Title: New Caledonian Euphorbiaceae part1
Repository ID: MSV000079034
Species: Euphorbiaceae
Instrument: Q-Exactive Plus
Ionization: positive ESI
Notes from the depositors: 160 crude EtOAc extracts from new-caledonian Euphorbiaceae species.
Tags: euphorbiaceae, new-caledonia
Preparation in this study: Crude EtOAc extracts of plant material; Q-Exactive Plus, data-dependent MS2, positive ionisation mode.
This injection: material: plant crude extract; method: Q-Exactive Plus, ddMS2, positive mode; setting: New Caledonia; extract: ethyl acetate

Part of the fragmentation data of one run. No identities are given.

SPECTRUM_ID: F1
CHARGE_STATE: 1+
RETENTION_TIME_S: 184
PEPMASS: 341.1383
# peak_mz  Rel. Int.
69.0702  3.3
96.0808  4.3
97.8902  3.5
113.1070  3.6
114.0914  100.0
115.0954  3.8
132.1023  3.5
137.0594  70.8
151.0383  4.3
158.8112  3.5
169.8286  3.0
174.0660  3.0
175.0756  13.5
187.0752  18.6
189.0908  5.3
192.1256  3.4
209.1644  13.6
211.0744  4.7
217.0859  6.6
228.1602  15.6
231.0803  6.5
239.0698  15.2
248.0816  5.1
256.0728  5.1
263.1050  27.1
270.0881  17.2
271.0941  24.7
276.0766  6.8
279.1003  6.5
283.0961  5.4
291.1016  48.5
292.1053  4.2
296.1037  4.3
308.1039  5.1
309.1089  6.6
337.7888  3.2

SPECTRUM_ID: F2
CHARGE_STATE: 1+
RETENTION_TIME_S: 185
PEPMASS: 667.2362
# peak_mz  Rel. Int.
63.9711  4.9
114.0910  7.7
186.1446  3.6
203.0679  7.8
205.0464  8.6
244.0640  4.1
273.8122  4.1
425.1177  26.1
440.1432  100.0
441.1474  5.0
492.7853  4.8
633.2146  4.0
667.2292  17.7

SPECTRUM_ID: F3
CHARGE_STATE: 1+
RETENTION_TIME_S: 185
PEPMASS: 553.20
# peak_mz  Rel. Int.
123.0440  100.0
124.0473  35.5
125.0490  3.8
139.0387  57.4
140.0421  18.0
141.0435  3.1
145.1007  1.6
146.1036  1.5
147.0437  1.7
151.0386  6.5
152.0420  3.3
163.0384  1.6
173.0962  1.7
175.0748  2.7
176.0784  2.1
187.1115  1.5
215.1063  3.2
216.1102  2.3
233.1170  3.3
234.1196  2.2
273.0734  3.2
274.0786  2.6

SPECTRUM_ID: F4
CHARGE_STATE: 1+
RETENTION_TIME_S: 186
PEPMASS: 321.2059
# peak_mz  Rel. Int.
55.0548  6.1
68.0126  5.1
69.0337  4.9
79.0545  5.5
81.0702  5.5
93.0704  9.2
95.0858  9.6
105.0701  6.0
107.0855  40.1
119.0854  10.7
121.0644  9.5
121.1009  35.8
123.0805  10.5
125.0959  19.1
131.0856  9.1
133.1010  6.5
135.0804  100.0
135.1167  7.9
137.0959  8.2
143.0855  5.5
145.1014  5.7
149.0961  29.0
151.1118  7.2
157.1008  5.0
161.0964  6.2
163.1111  6.7
171.1157  7.0
187.1115  5.3
201.1269  23.1
225.1640  6.0
239.1786  6.3
241.0424  5.6
255.1738  11.2
273.1838  10.9
274.2219  5.1
303.1951  18.9

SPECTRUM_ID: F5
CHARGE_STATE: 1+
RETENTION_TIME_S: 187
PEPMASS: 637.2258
# peak_mz  Rel. Int.
59.9069  3.0
97.0525  3.1
108.0858  3.1
108.9331  3.1
111.9857  2.9
114.0917  6.6
118.0168  3.2
219.0622  5.6
332.8099  3.7
341.0570  3.8
395.1082  24.1
410.1328  100.0
411.1346  13.6
425.1198  23.8
440.1435  91.9
441.1450  5.5
566.6106  3.8
637.2242  19.0

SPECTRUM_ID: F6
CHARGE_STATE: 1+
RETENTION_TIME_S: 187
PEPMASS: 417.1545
# peak_mz  Rel. Int.
103.0548  2.9
107.0492  2.1
114.0912  10.4
131.0490  5.6
137.0595  2.0
145.0639  2.6
148.0519  2.0
163.0749  6.7
165.0545  1.6
167.0700  100.0
168.0734  6.4
173.0593  24.1
181.0492  56.2
182.0533  1.9
191.0699  34.9
192.0742  1.7
205.0861  3.5
233.0803  3.0
235.0953  1.6
265.2114  1.5
375.9358  1.5

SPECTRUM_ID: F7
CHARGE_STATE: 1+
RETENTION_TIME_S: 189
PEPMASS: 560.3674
# peak_mz  Rel. Int.
114.0913  1.7
153.0178  5.4
154.0213  1.9
560.3661  100.0

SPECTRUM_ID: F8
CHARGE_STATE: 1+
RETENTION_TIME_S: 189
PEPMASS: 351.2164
# peak_mz  Rel. Int.
81.0701  3.3
83.0856  2.9
95.0859  5.3
107.0855  8.6
114.0912  3.2
115.0390  15.1
121.1012  11.7
133.1013  4.0
135.0333  3.0
135.0802  100.0
135.1157  2.7
149.0958  23.5
161.0959  2.9
179.1062  5.0
199.1483  4.3
201.1271  4.2
204.2420  2.4
213.0917  2.6
221.0799  3.3
255.1727  3.8
273.1833  3.6
287.2009  3.9
315.1948  29.8
333.2046  18.4
351.2162  22.6

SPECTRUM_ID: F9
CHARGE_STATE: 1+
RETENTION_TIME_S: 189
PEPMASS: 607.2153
# peak_mz  Rel. Int.
89.0599  1.7
114.0914  1.6
137.0599  1.4
140.9374  1.1
150.1707  1.0
175.0354  1.8
203.8659  1.1
234.1376  1.1
241.9009  1.1
241.9259  1.3
308.2101  1.0
395.1099  24.7
396.1103  2.2
410.1329  100.0
411.1366  8.0
484.7722  1.2
588.0208  1.4
607.2162  13.9

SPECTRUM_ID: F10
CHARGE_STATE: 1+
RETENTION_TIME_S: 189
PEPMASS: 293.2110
# peak_mz  Rel. Int.
69.0703  5.4
81.0704  9.9
83.0858  3.6
93.0698  3.7
95.0856  10.5
105.0701  10.8
107.0855  3.2
109.1012  9.7
114.0912  3.7
119.0853  5.3
121.0648  100.0
121.1012  2.9
122.0680  3.3
123.0805  3.7
123.1168  32.6
131.0857  3.8
133.1008  3.4
135.0803  10.1
137.0958  47.8
139.1117  4.5
147.0799  9.7
149.0951  3.2
151.1115  33.8
159.1169  5.1
161.0957  5.5
171.1158  3.3
173.1323  12.5
175.1111  3.2
183.1168  3.3
187.1114  4.6
201.1270  9.1
217.1574  8.0
229.1940  3.0
257.1886  20.7
275.1996  15.9
293.2111  11.7

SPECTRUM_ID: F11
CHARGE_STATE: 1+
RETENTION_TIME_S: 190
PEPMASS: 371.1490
# peak_mz  Rel. Int.
107.0494  20.7
114.0913  8.9
131.0856  8.1
137.0597  100.0
159.0799  20.9
167.0697  37.0
175.0747  8.7
187.0749  30.0
189.0895  7.1
201.0907  6.8
217.0856  84.2
218.0895  6.3
221.0952  5.9
231.0791  10.1
233.0954  10.0
241.0860  21.6
247.0961  26.8
249.0898  22.6
261.0907  31.6
277.0848  20.6
278.0923  25.2
281.1172  9.8
285.0753  62.0
289.0835  9.0
292.1105  7.9
293.1163  26.5
294.0890  6.0
300.0991  69.4
301.1038  7.4
306.0877  20.3
307.0970  5.9
313.1053  10.3
321.1108  24.3
323.0922  10.1
326.1141  23.9
353.1382  9.9

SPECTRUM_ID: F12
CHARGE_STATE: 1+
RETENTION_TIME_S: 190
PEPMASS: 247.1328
# peak_mz  Rel. Int.
59.0497  4.9
69.0340  1.7
131.0854  4.3
135.0808  3.3
145.0648  1.8
145.1009  3.7
159.0801  31.4
159.1166  1.6
161.0957  4.0
163.0751  4.8
171.0801  4.2
173.0596  1.6
173.0957  7.0
173.1321  3.4
175.0750  3.9
175.1108  4.0
176.0830  4.8
177.0540  3.0
177.0907  13.4
183.1164  5.4
186.1030  1.5
187.0750  41.6
187.1106  5.7
189.0908  1.8
191.0693  1.8
201.1275  10.3
203.1065  1.8
204.0777  4.8
205.0861  8.8
205.1222  9.4
211.1110  11.5
219.1376  23.7
224.9273  3.3
229.1217  12.0
231.1016  3.4
247.1324  100.0

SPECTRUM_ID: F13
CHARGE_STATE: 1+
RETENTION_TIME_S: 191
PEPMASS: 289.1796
# peak_mz  Rel. Int.
55.0548  0.9
64.0834  5.6
83.0858  2.1
85.0650  2.2
95.0855  0.7
99.0805  0.7
109.1012  0.8
121.1009  2.8
135.0438  6.1
135.0796  0.9
137.0592  2.4
158.1532  1.9
159.0806  0.6
161.0590  0.6
161.0956  3.9
163.0750  4.6
173.0957  1.8
175.0748  3.3
177.0907  6.7
185.0957  14.2
186.0991  0.9
187.0747  0.7
187.1114  2.3
189.0907  5.4
191.1061  1.8
195.0906  3.0
199.1120  1.6
201.0910  3.5
203.1064  3.4
205.1221  1.6
211.1112  1.0
215.1056  0.9
229.1220  0.9
253.1580  2.4
271.1686  2.6
289.1791  100.0

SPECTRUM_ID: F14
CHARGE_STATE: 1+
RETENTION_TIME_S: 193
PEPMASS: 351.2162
# peak_mz  Rel. Int.
95.0857  7.9
97.1014  7.8
107.0857  8.0
109.1013  2.9
114.0911  8.3
115.0391  18.3
119.0854  2.8
121.0647  2.7
121.1014  16.4
123.0803  2.5
125.0955  2.3
133.1014  2.8
135.0802  100.0
136.0833  2.4
137.0961  3.0
147.1162  2.4
149.0960  24.2
151.1111  2.8
153.0903  2.7
161.0953  2.3
163.1108  2.6
173.1327  2.6
179.1072  3.3
193.1228  2.5
199.1484  3.8
201.1263  7.0
211.1310  3.2
215.1445  2.9
255.1745  7.7
269.1892  2.3
273.1834  2.6
287.1996  3.2
290.3117  2.4
315.1953  36.3
333.2042  21.6
351.2151  24.7

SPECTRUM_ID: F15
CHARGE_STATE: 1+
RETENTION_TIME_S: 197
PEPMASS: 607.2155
# peak_mz  Rel. Int.
58.0505  2.0
173.0565  2.3
195.1776  2.0
219.0655  2.3
257.7532  1.8
285.3225  1.8
395.1100  24.2
410.1331  100.0
411.1353  11.6
607.2148  12.3

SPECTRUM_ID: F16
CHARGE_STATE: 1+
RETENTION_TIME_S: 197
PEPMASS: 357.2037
# peak_mz  Rel. Int.
114.0913  18.7
137.0594  4.6
147.8936  2.3
206.0813  1.9
240.1310  2.3
318.3758  2.4
357.2029  100.0

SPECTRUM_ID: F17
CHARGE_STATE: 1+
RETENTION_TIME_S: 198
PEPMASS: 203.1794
# peak_mz  Rel. Int.
55.0548  3.3
57.0703  3.5
67.0545  3.3
69.0703  14.3
81.0703  23.2
83.0858  4.0
84.9601  20.8
91.0544  7.8
93.0701  8.9
95.0857  47.0
96.0891  2.1
105.0700  51.0
107.0856  22.6
109.1012  45.2
119.0855  45.7
120.0890  2.7
121.1009  20.8
123.1169  11.5
131.0857  1.7
133.1009  42.3
134.9078  1.6
135.1165  4.4
143.0851  7.9
145.1013  3.2
147.1165  89.0
148.1195  4.3
157.1012  2.4
159.1165  2.5
160.1247  3.4
161.1321  34.5
162.1354  2.6
162.9722  2.9
171.0792  7.1
175.0744  3.4
175.1475  10.6
203.1791  100.0

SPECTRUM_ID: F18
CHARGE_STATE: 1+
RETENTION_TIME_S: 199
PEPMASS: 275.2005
# peak_mz  Rel. Int.
55.0549  21.3
67.0547  27.2
69.0704  19.3
79.0544  27.4
81.0702  43.9
83.0860  16.6
91.0544  44.2
93.0700  33.7
95.0856  23.9
105.0700  75.5
107.0494  5.5
107.0856  40.3
109.1012  17.2
117.0698  12.4
119.0855  71.3
121.0646  11.6
121.1012  25.6
123.0800  5.1
131.0854  22.0
133.1009  100.0
135.0800  9.2
135.1164  13.3
137.0960  10.5
145.1007  33.3
147.1165  61.3
149.0957  17.5
151.1114  8.6
157.1005  5.3
159.1164  24.5
161.1320  14.7
163.1111  11.7
169.1009  4.9
173.1320  15.0
239.1788  9.2
257.1901  9.4
275.1999  90.5

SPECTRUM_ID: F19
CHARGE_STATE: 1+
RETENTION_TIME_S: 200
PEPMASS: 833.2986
# peak_mz  Rel. Int.
73.8907  1.3
111.8876  1.3
117.9720  1.3
175.0362  100.0
176.0399  6.0
176.7821  1.4
205.0467  61.4
206.0497  1.9
218.0546  5.8
224.7677  1.5
409.1252  5.7
410.1304  7.6
415.1349  13.6
422.1282  1.3
423.1388  2.4
429.1507  16.4
430.1563  2.0
439.1357  6.7
440.1424  6.4
441.1456  1.9
453.1514  20.9
621.1915  3.0
635.2022  3.2
637.2193  2.1
650.2381  1.4
763.5137  2.0

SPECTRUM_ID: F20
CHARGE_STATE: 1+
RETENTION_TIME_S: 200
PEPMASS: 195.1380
# peak_mz  Rel. Int.
55.0549  12.4
55.9350  15.9
61.0112  14.8
67.0547  60.4
69.0704  21.7
79.0546  32.1
81.0338  25.8
81.0702  100.0
83.0496  15.1
83.0860  16.7
90.9478  23.3
91.0545  37.2
93.0701  65.6
95.0857  41.0
97.0649  18.8
105.0701  14.7
105.9169  17.5
107.0857  42.0
117.0700  15.2
118.9248  38.2
121.0647  13.2
121.1013  12.6
131.0852  21.7
133.1010  61.9
135.0806  10.6
135.1167  66.9
136.9356  15.5
149.1324  31.6
151.1117  9.8
151.9588  11.9
153.0483  8.9
159.1163  26.1
166.9952  13.1
177.1273  29.2
185.0055  9.5
195.1375  32.5

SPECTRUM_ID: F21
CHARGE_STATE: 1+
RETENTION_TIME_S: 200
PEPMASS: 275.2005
# peak_mz  Rel. Int.
55.0548  23.3
67.0547  29.5
69.0703  23.4
79.0546  26.9
81.0702  39.6
83.0859  15.5
91.0545  41.7
93.0701  40.5
95.0858  30.2
97.1014  7.9
105.0699  73.8
107.0855  40.8
109.0648  12.2
109.1012  19.7
117.0699  11.4
119.0854  67.1
120.0885  12.5
121.1011  24.4
131.0853  28.1
133.1010  100.0
134.1042  17.2
135.0803  11.4
135.1165  11.3
137.0959  11.0
145.1009  26.0
147.1165  53.7
148.1197  10.8
149.0959  13.0
151.1114  8.8
159.1163  15.6
161.1317  15.3
163.1112  20.7
173.1321  7.8
239.1791  8.3
257.1888  12.1
275.1999  64.0

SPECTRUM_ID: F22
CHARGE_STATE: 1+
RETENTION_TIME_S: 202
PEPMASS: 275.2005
# peak_mz  Rel. Int.
55.0548  17.8
67.0547  21.1
69.0704  19.0
79.0548  18.6
81.0703  46.9
83.0857  6.9
91.0546  36.3
93.0702  34.5
95.0494  6.7
95.0859  26.9
97.0649  15.4
97.1010  7.7
105.0700  70.5
107.0858  40.5
109.0653  7.4
109.1014  16.5
117.0702  6.4
119.0856  69.2
121.1011  21.8
131.0858  22.9
133.1010  100.0
135.0804  8.3
135.1169  8.5
137.0968  13.5
145.1004  24.6
147.1165  63.5
149.0964  6.2
151.1114  7.7
159.1165  25.5
161.1326  21.9
163.1118  18.4
173.1326  16.1
208.8828  11.9
226.8931  13.1
239.1805  6.5
275.2003  74.3

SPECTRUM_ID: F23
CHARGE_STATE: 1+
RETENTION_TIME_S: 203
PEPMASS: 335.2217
# peak_mz  Rel. Int.
81.0703  6.9
93.0703  6.4
95.0857  8.7
105.0699  7.3
107.0857  11.8
109.1014  6.9
119.0854  12.6
121.1011  9.9
123.0806  14.9
131.0856  11.2
133.1011  10.8
137.0957  13.1
143.0855  9.6
145.1010  11.2
147.0800  7.5
147.1164  12.1
149.0959  8.2
151.0751  100.0
151.1112  13.8
157.1012  11.4
159.1167  6.2
161.0960  6.0
171.1166  8.9
175.1118  7.7
183.1161  8.3
185.1324  6.8
187.1109  6.2
197.1324  12.0
199.1108  7.3
211.1479  6.4
217.1221  21.4
253.1946  21.7
271.2053  9.9
281.1892  23.9
289.2150  6.7
299.1998  16.4

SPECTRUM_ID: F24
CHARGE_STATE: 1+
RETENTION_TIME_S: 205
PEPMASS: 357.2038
# peak_mz  Rel. Int.
53.9770  4.2
96.0809  4.3
114.0914  11.2
118.0255  4.4
134.1158  4.6
137.0596  7.8
169.9267  5.1
357.2034  100.0

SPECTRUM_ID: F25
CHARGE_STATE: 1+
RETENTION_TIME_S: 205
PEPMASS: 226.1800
# peak_mz  Rel. Int.
55.0548  27.0
57.0706  21.6
67.0548  25.9
69.0704  39.7
71.0496  8.9
71.0860  11.6
79.0547  11.4
81.0703  67.4
83.0859  81.2
85.0650  9.3
86.0604  10.0
93.0702  22.7
95.0858  57.2
96.0810  7.0
97.0651  15.7
97.1014  50.2
100.0758  15.9
107.0857  38.0
109.1011  13.8
110.0966  10.5
111.0806  17.1
114.0916  14.8
121.1012  40.1
123.1167  6.9
124.1123  16.6
125.0960  12.7
131.0858  11.2
135.1167  11.1
138.1276  10.3
163.1478  54.4
173.1316  11.4
180.1744  100.0
181.1583  14.3
190.1586  7.4
198.1849  10.7
226.1802  32.3

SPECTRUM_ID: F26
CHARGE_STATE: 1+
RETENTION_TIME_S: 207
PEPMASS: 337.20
# peak_mz  Rel. Int.
83.0496  2.6
83.0860  3.0
93.0700  2.9
95.0859  3.0
107.0855  4.3
114.0906  4.1
119.0855  4.9
121.1015  4.4
133.1007  3.7
135.0801  2.8
145.1011  4.1
147.0798  3.5
151.0751  11.7
151.1109  3.6
165.0899  2.5
171.1151  3.6
175.1475  3.1
185.1319  9.2
187.1113  3.3
191.1712  2.6
201.1272  3.4
203.1429  10.2
205.1217  4.7
217.1214  2.9
227.1788  2.4
241.1578  3.5
243.1738  4.3
255.1727  9.3
259.1691  9.5
282.1909  3.1
283.1703  16.9
291.1948  2.9
301.1792  100.0
302.1808  8.2
319.1906  34.0
337.1996  15.0

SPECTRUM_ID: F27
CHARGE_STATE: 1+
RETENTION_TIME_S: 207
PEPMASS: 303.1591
# peak_mz  Rel. Int.
69.0703  1.9
81.0703  4.0
93.0697  2.1
95.0856  6.6
97.0651  13.6
99.0804  4.5
107.0856  2.5
109.1013  29.1
123.1166  2.4
133.1011  4.7
135.1162  3.6
137.0594  8.1
137.0955  18.2
149.0956  1.9
151.0387  79.9
151.0746  10.9
151.1114  29.8
159.0802  28.1
175.0750  4.8
177.0543  4.0
177.0908  22.2
179.1061  18.8
187.0751  4.5
191.0701  21.9
197.0946  1.8
201.0904  8.4
215.1073  3.6
217.0852  8.7
226.8926  1.8
239.1423  5.1
243.1377  5.5
257.1532  5.9
261.1474  3.7
267.1375  7.5
285.1481  10.7
303.1585  100.0

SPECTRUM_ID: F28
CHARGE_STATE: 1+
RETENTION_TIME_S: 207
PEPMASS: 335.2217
# peak_mz  Rel. Int.
81.0703  7.2
83.0493  16.3
95.0857  14.1
105.0698  6.9
107.0856  15.8
109.1015  13.6
119.0855  18.2
121.1011  14.9
123.0802  20.3
131.0850  17.2
133.1008  17.0
135.1164  6.3
137.0960  6.6
143.0853  7.1
145.0648  6.3
145.1009  15.4
147.0800  7.1
147.1165  17.8
151.0751  100.0
151.1104  6.7
157.1009  14.3
159.1168  12.2
161.0960  6.4
171.1163  13.7
177.0906  6.0
183.1169  6.1
185.1323  6.2
197.1319  11.8
199.1116  6.0
199.1478  5.9
211.1474  6.7
217.1223  21.7
253.1946  23.1
271.2047  14.4
281.1891  24.7
299.1987  26.9

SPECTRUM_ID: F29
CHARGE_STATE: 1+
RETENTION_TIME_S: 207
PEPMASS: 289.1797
# peak_mz  Rel. Int.
55.0548  14.6
83.0859  16.7
85.0651  22.5
95.0858  16.1
99.0805  13.3
109.1011  8.9
137.0595  33.3
145.0644  6.1
163.0750  78.0
165.1273  5.3
171.0800  9.4
173.0956  6.3
175.0751  12.3
177.0907  100.0
178.0942  7.2
179.0699  8.7
185.0957  8.8
187.0752  8.5
187.1111  8.3
189.0905  70.5
190.0945  5.9
191.1063  28.3
201.0906  46.1
202.0947  5.3
203.1061  47.0
205.0857  7.8
205.1220  18.1
206.0931  5.6
215.1062  23.4
217.1218  7.6
225.1633  5.0
229.1221  11.1
231.1371  18.0
253.1582  11.1
271.1689  32.8
289.1785  36.1

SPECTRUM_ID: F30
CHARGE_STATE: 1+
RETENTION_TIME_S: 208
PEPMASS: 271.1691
# peak_mz  Rel. Int.
55.0548  5.8
69.0703  5.2
81.0702  7.1
83.0859  7.7
95.0857  24.7
109.1012  16.1
137.0595  15.8
145.0645  10.8
151.0751  8.4
157.0647  4.6
159.0802  10.1
161.0595  4.9
163.0750  100.0
164.0785  5.3
171.0800  7.1
173.0952  4.6
175.0750  13.5
177.0906  98.1
178.0942  4.8
183.1165  6.8
187.0748  13.1
189.0904  18.9
191.1062  13.4
197.0956  7.1
201.0906  37.4
202.0955  3.9
203.1068  4.1
211.1113  15.8
215.1062  36.5
225.1631  12.4
228.1139  10.9
229.1217  31.5
242.1295  14.2
253.1580  21.6
256.1454  4.1
271.1686  69.8

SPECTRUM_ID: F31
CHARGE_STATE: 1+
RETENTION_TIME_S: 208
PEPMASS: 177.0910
# peak_mz  Rel. Int.
55.9349  1.5
91.0546  2.3
121.1013  1.4
128.9505  4.6
131.0854  28.6
132.0888  2.0
135.9454  1.4
144.0569  1.4
146.9612  1.9
159.0802  92.2
160.0837  5.2
177.0907  100.0

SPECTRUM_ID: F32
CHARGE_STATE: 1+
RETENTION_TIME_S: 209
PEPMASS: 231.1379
# peak_mz  Rel. Int.
55.0548  2.5
69.0704  5.2
78.0876  1.0
81.0703  4.6
83.0495  1.4
83.0858  1.2
93.0701  2.4
95.0858  4.7
105.0701  2.4
120.9522  1.1
135.1163  1.5
137.0596  41.1
138.0625  4.4
143.0851  1.9
151.0752  7.2
157.0646  10.7
157.1009  1.4
161.0596  2.0
163.0752  22.5
168.9246  1.4
171.0805  11.5
175.0752  66.0
176.0803  2.3
177.0900  1.6
185.0960  2.4
185.1322  8.7
189.0906  21.4
203.1066  2.2
203.1429  1.4
203.9365  1.8
208.9430  2.3
213.1270  23.8
226.9540  5.9
231.1376  100.0

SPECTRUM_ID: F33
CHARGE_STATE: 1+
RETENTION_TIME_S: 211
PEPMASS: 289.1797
# peak_mz  Rel. Int.
55.0548  17.8
81.0702  3.5
83.0858  18.9
85.0650  23.4
95.0858  13.4
99.0809  15.7
109.1012  8.3
121.1011  3.3
137.0594  38.7
145.0649  9.9
159.0803  8.8
163.0750  89.8
165.1273  3.7
171.0801  11.5
175.0755  14.6
177.0906  100.0
178.0946  3.3
179.0702  4.7
185.0966  4.6
187.0752  8.7
187.1119  10.7
189.0906  82.3
191.1062  23.4
195.0922  3.9
201.0909  40.1
203.1064  50.4
205.0855  8.5
205.1222  19.1
206.0930  3.2
215.1063  24.9
217.1223  11.0
229.1221  8.1
231.1376  19.6
253.1574  13.0
271.1685  37.2
289.1781  14.4

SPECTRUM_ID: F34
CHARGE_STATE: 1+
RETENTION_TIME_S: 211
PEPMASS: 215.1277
# peak_mz  Rel. Int.
55.0548  17.9
59.0498  2.3
69.0704  77.2
81.0704  2.4
83.0493  23.6
95.0857  4.4
101.0598  87.3
111.0441  100.0
112.0476  1.9
129.0544  46.4
147.0652  11.3
159.1161  2.6
169.1011  2.5
169.1217  3.3
197.0957  2.8
215.1271  18.9

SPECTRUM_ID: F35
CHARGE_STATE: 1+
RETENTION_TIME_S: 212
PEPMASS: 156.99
# peak_mz  Rel. Int.
53.9397  7.9
61.0112  1.4
72.9376  5.5
73.9379  2.2
74.9380  29.6
78.9974  8.6
86.9735  1.4
88.9525  1.7
92.9483  10.2
97.0078  20.9
105.9552  1.7
106.9921  49.3
110.0714  6.2
113.9636  5.0
114.9648  4.1
115.9641  100.0
116.9721  1.9
125.0024  64.2
126.9552  10.9
133.9500  5.8
133.9744  19.0
142.0776  1.6
144.9659  3.2
151.9603  2.6

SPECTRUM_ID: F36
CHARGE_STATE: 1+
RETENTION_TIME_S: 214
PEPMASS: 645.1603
# peak_mz  Rel. Int.
86.0030  1.1
123.0441  10.6
157.1931  1.3
179.0699  18.7
236.0092  1.4
243.0627  1.4
245.0079  14.1
245.0801  24.4
269.0440  1.3
271.0594  1.6
297.0387  42.0
298.0429  5.2
299.0176  5.0
299.0544  12.9
299.0902  6.7
309.0394  2.9
309.0739  2.1
311.0904  8.4
313.0355  1.9
315.0482  7.8
327.0858  100.0
328.0912  9.0
341.0283  26.9
342.0349  1.5
355.0804  3.1
374.7346  1.3
377.0638  4.8
403.1211  1.5
419.0750  5.2
447.1112  1.4
449.0828  12.5
457.0886  2.5
475.1013  8.0

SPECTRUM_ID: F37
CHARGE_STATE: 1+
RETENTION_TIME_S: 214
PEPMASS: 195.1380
# peak_mz  Rel. Int.
55.0550  12.0
55.9351  12.1
61.0113  8.8
67.0548  56.3
69.0704  16.8
72.9376  6.7
79.0546  32.8
81.0340  22.6
81.0703  100.0
83.0497  15.7
83.0859  12.9
85.0652  6.4
90.9479  14.2
91.0545  31.8
93.0702  66.3
95.0858  46.8
97.0649  16.7
105.0701  8.8
105.9170  6.7
107.0857  40.7
109.0653  6.4
111.0807  8.2
117.0699  18.6
118.9249  15.6
121.0650  10.7
121.1012  15.4
131.0852  15.9
133.1010  41.8
135.0803  11.3
135.1166  62.0
136.9353  8.3
149.1322  26.0
159.1165  24.3
177.0911  9.0
177.1275  16.5
195.1377  26.1

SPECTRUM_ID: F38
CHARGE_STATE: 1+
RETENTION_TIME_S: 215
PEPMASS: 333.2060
# peak_mz  Rel. Int.
69.0703  17.8
71.0494  17.9
81.0703  15.4
93.0701  41.8
105.0700  37.6
107.0857  48.2
109.1011  17.0
119.0855  44.2
121.0648  50.9
121.1011  36.1
131.0853  33.4
133.1009  45.1
135.0798  15.1
143.0854  13.7
145.1010  40.9
147.0803  18.1
147.1166  34.8
149.0963  32.7
151.0753  58.0
157.1012  17.0
159.0802  15.3
159.1171  41.7
165.0544  100.0
171.1168  44.7
173.0959  46.3
175.1114  18.7
183.1162  13.9
185.1329  13.7
187.1115  41.2
195.1165  13.6
201.1274  16.2
213.1266  14.2
269.1890  41.4
285.1852  31.5
297.1842  13.3
333.2048  14.8

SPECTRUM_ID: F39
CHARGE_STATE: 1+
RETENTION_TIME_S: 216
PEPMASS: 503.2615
# peak_mz  Rel. Int.
114.0913  3.3
120.0385  1.6
186.9456  2.1
298.2071  2.0
302.0054  2.0
503.2612  100.0

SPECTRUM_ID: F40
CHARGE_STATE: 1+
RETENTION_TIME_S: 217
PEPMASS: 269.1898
# peak_mz  Rel. Int.
69.0703  20.4
81.0701  8.9
93.0701  16.2
95.0858  14.2
105.0702  13.8
107.0855  18.3
109.1012  11.4
119.0858  24.7
121.1011  32.2
131.0852  17.8
133.1009  28.2
143.0854  10.5
145.1004  12.5
147.1165  14.8
157.1011  29.0
159.1166  20.0
169.1008  9.8
171.1165  72.0
173.1324  30.4
183.1161  8.1
185.1323  46.5
195.1163  8.8
197.1325  12.7
198.1391  9.2
199.1115  17.1
199.1478  100.0
211.1473  8.6
213.1274  13.0
213.1634  31.4
225.1639  10.0
227.1423  9.4
227.1786  20.5
241.1947  93.9
242.1985  12.4
251.1794  11.0
269.1895  81.4
